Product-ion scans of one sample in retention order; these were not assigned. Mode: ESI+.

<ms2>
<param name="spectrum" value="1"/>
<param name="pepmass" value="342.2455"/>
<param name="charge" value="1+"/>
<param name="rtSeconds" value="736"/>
<mass_to_charge>61.041 75.026 89.041 93.037 109.101 117.073 151.855 226.183 256.209 282.191 297.322 298.174 301.140</mass_to_charge>
<intensity>27 1000 37 118 32 208 28 41 66 32 32 35 309</intensity>
</ms2>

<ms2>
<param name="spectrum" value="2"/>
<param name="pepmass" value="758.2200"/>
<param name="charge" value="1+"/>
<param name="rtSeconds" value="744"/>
<mass_to_charge>73.047 91.057 149.045 167.055 209.012 221.084 225.043 227.022 239.095 268.979 281.051 282.052 285.010 299.061 300.061 326.964 341.017 342.017 344.975 355.069 359.027 415.037</mass_to_charge>
<intensity>542 62 698 96 70 471 250 60 119 51 1000 114 108 517 62 66 370 56 121 128 219 49</intensity>
</ms2>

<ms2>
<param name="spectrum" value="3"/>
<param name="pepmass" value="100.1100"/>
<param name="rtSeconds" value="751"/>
<mass_to_charge>55.054 59.061 60.045 83.085 100.112</mass_to_charge>
<intensity>200 1000 67 284 469</intensity>
</ms2>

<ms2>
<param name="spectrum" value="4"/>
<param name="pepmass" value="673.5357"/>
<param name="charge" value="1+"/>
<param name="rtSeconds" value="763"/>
<mass_to_charge>75.026 76.025 89.042 93.037 117.073 286.219 304.230 328.266</mass_to_charge>
<intensity>1000 21 36 70 325 194 85 75</intensity>
</ms2>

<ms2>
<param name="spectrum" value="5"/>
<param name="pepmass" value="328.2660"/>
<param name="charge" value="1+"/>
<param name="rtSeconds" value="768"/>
<mass_to_charge>66.913 67.990 69.092 71.966 71.969 75.026 76.954 78.961 81.047 89.042 93.036 115.854 117.073 277.039 286.219 290.975 304.230</mass_to_charge>
<intensity>30 30 36 75 31 1000 23 31 26 29 89 32 133 29 143 27 69</intensity>
</ms2>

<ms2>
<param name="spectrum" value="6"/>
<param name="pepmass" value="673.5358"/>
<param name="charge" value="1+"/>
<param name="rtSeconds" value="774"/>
<mass_to_charge>75.026 76.025 89.042 93.037 117.073 286.219 304.229 328.265</mass_to_charge>
<intensity>1000 23 35 61 308 186 94 85</intensity>
</ms2>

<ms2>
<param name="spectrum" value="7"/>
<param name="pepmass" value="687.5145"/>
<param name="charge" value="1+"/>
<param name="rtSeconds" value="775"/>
<mass_to_charge>75.026 89.042 93.037 117.073 183.174 226.180 286.220 304.231 328.264 342.245 462.509 471.922 534.950</mass_to_charge>
<intensity>1000 21 92 303 21 107 87 22 26 25 22 21 21</intensity>
</ms2>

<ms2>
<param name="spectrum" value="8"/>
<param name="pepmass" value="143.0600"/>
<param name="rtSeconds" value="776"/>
<mass_to_charge>66.777 69.045 71.419 75.026 143.063</mass_to_charge>
<intensity>81 438 87 183 1000</intensity>
</ms2>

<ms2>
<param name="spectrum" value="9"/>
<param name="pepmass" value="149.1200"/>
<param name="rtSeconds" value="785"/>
<mass_to_charge>56.008 59.049 61.048 73.065</mass_to_charge>
<intensity>30 488 31 1000</intensity>
</ms2>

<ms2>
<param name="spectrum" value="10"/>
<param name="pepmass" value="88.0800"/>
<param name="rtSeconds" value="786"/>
<mass_to_charge>59.917 61.056 70.065</mass_to_charge>
<intensity>209 183 1000</intensity>
</ms2>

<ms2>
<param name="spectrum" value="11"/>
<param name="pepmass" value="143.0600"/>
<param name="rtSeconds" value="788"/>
<mass_to_charge>69.045 71.092 75.026 76.960 143.063</mass_to_charge>
<intensity>449 89 132 101 1000</intensity>
</ms2>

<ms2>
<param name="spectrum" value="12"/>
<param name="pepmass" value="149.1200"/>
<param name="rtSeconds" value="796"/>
<mass_to_charge>59.049 73.065 121.028</mass_to_charge>
<intensity>645 1000 143</intensity>
</ms2>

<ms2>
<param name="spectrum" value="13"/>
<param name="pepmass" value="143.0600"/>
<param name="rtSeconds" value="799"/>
<mass_to_charge>50.883 53.412 61.502 61.791 68.116 69.045 114.835 115.793 117.427 118.257 143.063</mass_to_charge>
<intensity>124 114 120 128 117 842 118 112 140 140 1000</intensity>
</ms2>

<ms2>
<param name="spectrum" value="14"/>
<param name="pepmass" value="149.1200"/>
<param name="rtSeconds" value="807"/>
<mass_to_charge>59.049 73.065 105.006 121.028</mass_to_charge>
<intensity>632 1000 62 146</intensity>
</ms2>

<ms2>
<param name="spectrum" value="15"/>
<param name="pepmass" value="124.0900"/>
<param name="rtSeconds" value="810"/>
<mass_to_charge>50.089 52.387 57.492 66.767 82.696 90.528 95.312 104.354 121.446 124.087</mass_to_charge>
<intensity>40 45 55 56 71 69 69 75 98 1000</intensity>
</ms2>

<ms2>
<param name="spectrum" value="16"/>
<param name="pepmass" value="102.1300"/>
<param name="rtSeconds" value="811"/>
<mass_to_charge>59.060 60.044 74.096 75.979 102.128</mass_to_charge>
<intensity>345 61 114 63 1000</intensity>
</ms2>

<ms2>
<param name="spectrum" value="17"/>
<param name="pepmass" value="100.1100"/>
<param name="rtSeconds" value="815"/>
<mass_to_charge>54.060 55.054 59.061 83.086 100.112</mass_to_charge>
<intensity>29 40 1000 199 239</intensity>
</ms2>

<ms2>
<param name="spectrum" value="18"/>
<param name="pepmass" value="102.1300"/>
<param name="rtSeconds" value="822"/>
<mass_to_charge>58.065 59.060 74.096 76.900 102.128</mass_to_charge>
<intensity>21 209 139 23 1000</intensity>
</ms2>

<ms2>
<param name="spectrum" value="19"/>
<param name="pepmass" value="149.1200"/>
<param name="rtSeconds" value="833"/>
<mass_to_charge>59.049 73.065 121.029</mass_to_charge>
<intensity>496 1000 100</intensity>
</ms2>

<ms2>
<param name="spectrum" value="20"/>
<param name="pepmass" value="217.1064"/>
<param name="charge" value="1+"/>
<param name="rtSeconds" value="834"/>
<mass_to_charge>79.956 111.044 155.070 173.081 217.105</mass_to_charge>
<intensity>51 288 386 307 1000</intensity>
</ms2>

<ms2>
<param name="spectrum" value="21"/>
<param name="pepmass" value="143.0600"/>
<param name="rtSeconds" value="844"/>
<mass_to_charge>69.045 72.933 75.026 100.002 143.063</mass_to_charge>
<intensity>441 62 108 64 1000</intensity>
</ms2>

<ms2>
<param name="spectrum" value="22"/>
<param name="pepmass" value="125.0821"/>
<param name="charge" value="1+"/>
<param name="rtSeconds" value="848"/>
<mass_to_charge>52.995 125.082</mass_to_charge>
<intensity>70 1000</intensity>
</ms2>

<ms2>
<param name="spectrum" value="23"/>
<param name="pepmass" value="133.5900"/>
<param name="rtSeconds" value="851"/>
<mass_to_charge>76.997 105.070 117.959</mass_to_charge>
<intensity>89 1000 110</intensity>
</ms2>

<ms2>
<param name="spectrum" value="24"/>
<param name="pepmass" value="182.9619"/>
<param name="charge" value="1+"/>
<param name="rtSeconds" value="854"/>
<mass_to_charge>57.070 63.990 69.045 75.026 93.036 98.961 99.969 100.126 100.967 114.956 115.964 116.972 117.980 126.967 129.980 139.988 143.063 143.959 167.100 168.103 169.080</mass_to_charge>
<intensity>29 20 317 347 28 170 365 24 24 110 112 26 244 23 35 45 616 51 1000 27 107</intensity>
</ms2>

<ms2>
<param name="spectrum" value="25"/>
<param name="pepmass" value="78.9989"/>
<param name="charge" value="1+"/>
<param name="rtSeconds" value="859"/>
<mass_to_charge>54.747 58.125 63.998 66.192 68.300 71.110 73.091</mass_to_charge>
<intensity>232 215 1000 228 214 242 237</intensity>
</ms2>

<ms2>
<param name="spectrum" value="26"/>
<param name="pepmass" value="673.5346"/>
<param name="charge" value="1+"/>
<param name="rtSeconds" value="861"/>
<mass_to_charge>75.026 93.037 117.073 286.219 304.231 328.266</mass_to_charge>
<intensity>1000 33 329 246 83 107</intensity>
</ms2>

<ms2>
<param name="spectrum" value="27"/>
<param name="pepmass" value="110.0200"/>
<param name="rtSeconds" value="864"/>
<mass_to_charge>52.941 61.007 68.993 70.012 71.940 72.937 77.999 78.999 81.056 82.996 83.996 87.004 88.004 90.947 98.961 103.945</mass_to_charge>
<intensity>85 152 161 179 596 917 800 1000 103 151 315 723 993 104 119 111</intensity>
</ms2>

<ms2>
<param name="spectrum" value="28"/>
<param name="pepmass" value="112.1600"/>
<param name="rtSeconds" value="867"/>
<mass_to_charge>56.965 63.052 76.929 79.997 86.039 89.002</mass_to_charge>
<intensity>84 97 107 1000 105 991</intensity>
</ms2>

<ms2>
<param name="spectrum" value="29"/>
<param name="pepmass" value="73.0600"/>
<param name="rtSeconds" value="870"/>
<mass_to_charge>50.305 56.050 60.464</mass_to_charge>
<intensity>644 1000 629</intensity>
</ms2>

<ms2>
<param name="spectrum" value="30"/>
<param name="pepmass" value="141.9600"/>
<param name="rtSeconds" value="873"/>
<mass_to_charge>56.942 56.965 61.007 67.935 70.013 77.020 79.018 88.023 97.969 100.957 102.013 108.961 113.964 126.972</mass_to_charge>
<intensity>44 77 781 23 1000 36 395 38 45 65 47 64 80 43</intensity>
</ms2>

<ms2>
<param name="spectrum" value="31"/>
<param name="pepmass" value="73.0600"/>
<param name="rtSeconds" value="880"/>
<mass_to_charge>52.851 55.173 64.292</mass_to_charge>
<intensity>971 862 1000</intensity>
</ms2>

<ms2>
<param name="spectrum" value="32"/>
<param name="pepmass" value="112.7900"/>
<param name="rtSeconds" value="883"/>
<mass_to_charge>67.054 70.942 71.940 72.937 78.931 79.996 81.995 84.948 89.002 110.897</mass_to_charge>
<intensity>204 114 81 1000 59 290 77 70 303 189</intensity>
</ms2>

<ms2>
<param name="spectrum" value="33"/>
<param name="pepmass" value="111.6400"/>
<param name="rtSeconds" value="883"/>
<mass_to_charge>56.965 61.007 70.012 78.999 79.018 79.997 88.004 88.863 89.002 93.075 110.131</mass_to_charge>
<intensity>1000 812 805 403 271 194 746 130 221 120 117</intensity>
</ms2>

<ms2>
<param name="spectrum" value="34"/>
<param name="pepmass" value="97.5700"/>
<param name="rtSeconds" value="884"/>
<mass_to_charge>56.549 56.965 65.595 72.721 72.937 73.546 77.999</mass_to_charge>
<intensity>329 447 363 439 1000 474 646</intensity>
</ms2>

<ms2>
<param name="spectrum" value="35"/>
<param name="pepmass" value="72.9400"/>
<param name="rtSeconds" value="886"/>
<mass_to_charge>55.426 61.820 64.127 70.582</mass_to_charge>
<intensity>898 998 887 1000</intensity>
</ms2>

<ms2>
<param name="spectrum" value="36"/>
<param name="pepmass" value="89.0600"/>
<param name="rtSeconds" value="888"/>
<mass_to_charge>70.065 72.044 72.080 72.937</mass_to_charge>
<intensity>406 1000 230 318</intensity>
</ms2>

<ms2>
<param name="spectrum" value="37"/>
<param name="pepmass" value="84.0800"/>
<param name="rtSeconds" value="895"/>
<mass_to_charge>53.002 56.050 84.080</mass_to_charge>
<intensity>165 356 1000</intensity>
</ms2>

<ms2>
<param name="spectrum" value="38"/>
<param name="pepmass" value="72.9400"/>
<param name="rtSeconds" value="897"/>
<mass_to_charge>55.054 66.836</mass_to_charge>
<intensity>1000 506</intensity>
</ms2>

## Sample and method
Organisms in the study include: Bacteria, Fungi
Mass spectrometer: Q Exactive Plus
Material: wood shavings extract
Method: reverse phase LC-MS/MS, Q Exactive Plus
Project: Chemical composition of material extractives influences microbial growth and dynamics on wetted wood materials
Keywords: metabolomics, built environment, wood
MassIVE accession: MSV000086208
